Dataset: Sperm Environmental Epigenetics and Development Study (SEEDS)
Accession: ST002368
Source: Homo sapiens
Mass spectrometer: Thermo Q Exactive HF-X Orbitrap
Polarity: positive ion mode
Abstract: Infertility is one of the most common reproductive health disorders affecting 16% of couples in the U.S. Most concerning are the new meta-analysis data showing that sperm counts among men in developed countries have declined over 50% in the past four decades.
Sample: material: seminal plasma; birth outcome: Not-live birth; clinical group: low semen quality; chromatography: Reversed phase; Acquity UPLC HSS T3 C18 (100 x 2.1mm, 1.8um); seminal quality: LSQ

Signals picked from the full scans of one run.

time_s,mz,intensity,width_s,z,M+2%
253,544.2747,1.5e7,4,-,-
253,621.9143,7.8e6,7,-,-
253,354.1718,7.8e6,5,-,-
253,622.1148,6.2e6,7,-,-
253,537.4379,5.9e6,4,-,-
253,471.8942,5.6e6,5,3,-
253,249.0765,5.3e6,4,-,-
253,354.4226,5.2e6,5,-,-
253,621.7137,4.8e6,5,-,-
253,622.3153,3.6e6,5,-,-
253,518.5968,3.2e6,7,-,-
253,622.5159,2.3e6,4,-,-
253,518.2622,2.0e6,11,-,-
253,777.3919,1.6e6,5,-,-
254,505.7254,4.8e6,4,2,-
254,101.0598,1.6e6,6,-,-
256,164.9846,2.7e7,70,-,-
256,116.9860,2.7e7,41,-,-
256,227.1265,1.4e7,7,2,-
256,134.9965,1.2e7,39,-,-
256,517.2440,1.1e7,7,2,-
256,253.1183,4.7e6,4,-,-
256,378.7036,2.9e6,6,-,-
256,491.9148,2.2e6,9,3,-
257,357.9436,1.3e7,4,-,-
257,476.5885,9.4e6,4,3,-
257,413.4738,5.4e6,4,-,-
257,157.0837,4.6e6,4,-,-
257,462.8918,4.3e6,8,3,-
257,439.8846,2.9e6,7,-,-
257,490.4815,2.1e6,7,-,-
257,280.1301,1.7e6,9,-,-
258,520.9937,1.6e7,7,-,-
258,521.2446,9.6e6,7,-,-
260,609.8076,9.1e6,5,-,-
260,361.4099,7.6e6,5,-,-
260,217.1047,4.2e6,7,-,-
260,194.1177,4.1e6,8,-,-
261,388.2189,2.6e7,4,-,-
261,412.1938,4.1e6,5,-,-
